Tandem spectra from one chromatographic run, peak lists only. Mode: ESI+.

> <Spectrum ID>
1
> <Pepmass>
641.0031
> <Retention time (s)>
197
641.0034=1000
602.0280=402
603.0244=200
582.0233=94
581.9704=82
212.9173=80
389.7204=76
630.9954=72
206.9700=68
308.0023=68

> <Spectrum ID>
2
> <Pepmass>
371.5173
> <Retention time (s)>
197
349.0061=1000
247.9315=634
348.7344=322
338.0008=308
360.0324=304
360.0115=286
120.9763=273
348.0020=273
355.9516=260
338.2059=229

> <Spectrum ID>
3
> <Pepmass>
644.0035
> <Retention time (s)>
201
644.0104=1000
640.9977=293
602.0191=154
641.5054=84
641.9991=54
640.9217=35
247.9324=25
331.9527=23
637.9698=22
641.3901=22

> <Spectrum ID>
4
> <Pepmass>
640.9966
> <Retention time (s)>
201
641.0038=1000
602.0248=569
254.9283=147
637.9828=128
562.0173=126
542.0031=118
125.9912=95
603.0314=85
604.0217=83
455.9900=75

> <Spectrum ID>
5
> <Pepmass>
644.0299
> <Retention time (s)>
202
641.0063=1000
602.0109=326
641.5132=311
582.0256=111
603.0215=94
520.0079=68
547.0999=65
588.3480=65
545.0074=63
557.1669=61

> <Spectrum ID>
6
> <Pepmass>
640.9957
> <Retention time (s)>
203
602.0237=1000
641.0048=858
582.0178=270
371.9741=130
520.0048=128
622.0305=116
571.8420=107
264.9409=104
312.9688=104
210.9219=99

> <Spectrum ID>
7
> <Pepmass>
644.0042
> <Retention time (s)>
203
644.0109=1000
641.0024=238
602.0201=173
641.5118=89
582.0170=51
622.0352=32
185.9563=23
435.9866=23
540.0048=21
297.9948=19

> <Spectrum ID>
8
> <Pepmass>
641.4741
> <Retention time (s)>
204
602.0253=1000
582.0164=285
562.0225=133
540.0090=128
415.9724=120
637.9456=117
413.9754=112
246.9184=107
581.0886=101
459.9901=99

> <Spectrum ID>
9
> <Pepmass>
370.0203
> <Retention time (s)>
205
247.9293=1000
358.0159=646
288.9890=520
254.9258=480
349.0077=449
350.0036=409
328.7251=331
337.9953=331
229.9224=315
313.9354=307

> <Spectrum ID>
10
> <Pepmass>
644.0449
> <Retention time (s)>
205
602.0190=1000
641.0016=977
641.5070=331
603.0250=194
168.0008=171
96.8903=167
247.9490=148
642.0159=144
567.0987=133
223.7832=125

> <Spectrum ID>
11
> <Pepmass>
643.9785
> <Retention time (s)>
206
641.0044=1000
641.5084=519
602.0200=376
642.0055=135
204.9727=107
582.0077=107
562.0266=90
436.0003=88
501.9763=79
332.9970=75

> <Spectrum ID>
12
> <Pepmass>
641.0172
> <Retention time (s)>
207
602.0248=1000
582.0166=251
603.0334=213
286.9366=139
622.0311=136
637.9736=134
562.0136=112
508.9325=109
247.9357=101
435.9838=101

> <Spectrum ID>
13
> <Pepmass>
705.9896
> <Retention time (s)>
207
644.0120=1000
645.0123=182
602.0156=117
643.8015=117
332.9681=114
628.7499=111
494.8767=108
582.8044=102
641.0049=102
491.2922=99

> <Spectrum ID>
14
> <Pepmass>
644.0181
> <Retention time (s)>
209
644.0104=1000
641.0040=319
602.0194=146
641.5061=111
642.0090=35
603.0202=31
641.2411=29
546.2855=21
586.9896=21
352.9582=20

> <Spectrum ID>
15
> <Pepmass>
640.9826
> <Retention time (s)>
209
602.0209=1000
540.0084=215
631.5072=189
562.0197=182
461.0978=175
270.9202=135
542.0024=135
159.0349=120
337.0301=120
265.0356=116

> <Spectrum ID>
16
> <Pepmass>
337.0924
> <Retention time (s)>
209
331.2147=1000
215.0284=442
256.9318=442
335.0767=416
291.9126=338
143.9305=312
290.9431=299
294.8983=299
319.1942=299
177.0196=286

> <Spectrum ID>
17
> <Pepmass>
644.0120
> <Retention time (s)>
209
644.0120=1000
641.0063=281
602.0182=162
641.4937=74
518.0027=38
566.8477=38
455.9809=37
641.3776=33
351.9692=32
540.0034=31

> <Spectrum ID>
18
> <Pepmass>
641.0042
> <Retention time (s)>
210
641.0048=1000
602.0240=997
562.0005=191
455.9923=166
622.0285=144
393.9727=138
212.9144=127
603.0215=127
582.0099=124
601.7927=119

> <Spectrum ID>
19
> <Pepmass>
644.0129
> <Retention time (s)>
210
644.0104=1000
641.0052=246
602.0265=117
641.5014=111
603.0240=28
641.9930=27
518.0042=25
641.3621=23
243.9391=20
617.9705=20

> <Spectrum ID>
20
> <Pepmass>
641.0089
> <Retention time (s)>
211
602.0186=1000
641.0095=951
582.0135=226
603.0154=218
539.9957=184
637.9756=135
553.8374=128
219.0081=124
622.0359=124
133.0885=120

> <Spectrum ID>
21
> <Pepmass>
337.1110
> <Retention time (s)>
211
325.0148=1000
287.0932=703
327.9638=685
331.2183=667
165.0712=500
313.1995=463
212.9676=444
313.0691=407
237.0792=389
135.0818=370

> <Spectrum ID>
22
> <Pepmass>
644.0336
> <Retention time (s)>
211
640.9984=1000
602.0200=931
521.9966=218
540.0017=168
603.0220=168
622.0259=149
641.3368=132
641.5079=121
393.9759=116
498.0002=116

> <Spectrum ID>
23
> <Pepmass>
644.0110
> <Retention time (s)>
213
644.0114=1000
641.0050=444
602.0246=158
641.5057=158
623.0121=41
358.0182=30
640.8148=30
309.9510=29
460.9848=28
642.0105=26

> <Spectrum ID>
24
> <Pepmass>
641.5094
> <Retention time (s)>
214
602.0280=1000
641.5003=486
582.0213=303
331.9562=171
373.9576=167
562.0064=167
252.9306=147
540.0150=147
639.9756=147
474.8095=143

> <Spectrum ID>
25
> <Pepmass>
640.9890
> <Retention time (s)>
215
602.0234=1000
582.0195=248
603.0046=195
540.0063=173
331.9531=135
274.9381=120
194.9227=116
601.9640=116
521.9822=104
637.9527=97

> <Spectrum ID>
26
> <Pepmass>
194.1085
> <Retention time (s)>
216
135.0424=1000
153.1375=333
113.9415=262
166.0271=198
131.9549=175
136.0466=175
153.9743=159
169.9696=135

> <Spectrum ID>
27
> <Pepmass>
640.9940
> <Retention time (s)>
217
641.0031=1000
602.0206=357
582.0089=56
374.9395=47
476.0123=38
432.8862=37
605.3627=37
123.9955=35
476.3666=35
583.0317=35

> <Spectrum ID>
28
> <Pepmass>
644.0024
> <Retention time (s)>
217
641.0046=1000
602.0217=443
641.5072=441
562.0098=97
603.0282=94
268.9117=90
599.9623=85
641.2075=82
595.9866=80
128.0574=78

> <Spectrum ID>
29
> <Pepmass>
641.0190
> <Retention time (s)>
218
602.0228=1000
589.4478=249
603.0325=238
243.9431=233
517.9847=200
622.0343=200
456.0266=189
634.7205=189
378.8299=184
407.4582=184

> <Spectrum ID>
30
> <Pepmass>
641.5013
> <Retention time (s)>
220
602.0200=1000
641.5068=408
637.9800=296
622.0300=217
454.6767=200
563.0081=192
542.0096=179
617.9700=179
290.0064=175
603.0359=171

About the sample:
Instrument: impact
Sample: run type: blank; method: C18 reverse phase, ESI positive, Maxis Impact HD
Title: Malawi Legume Study
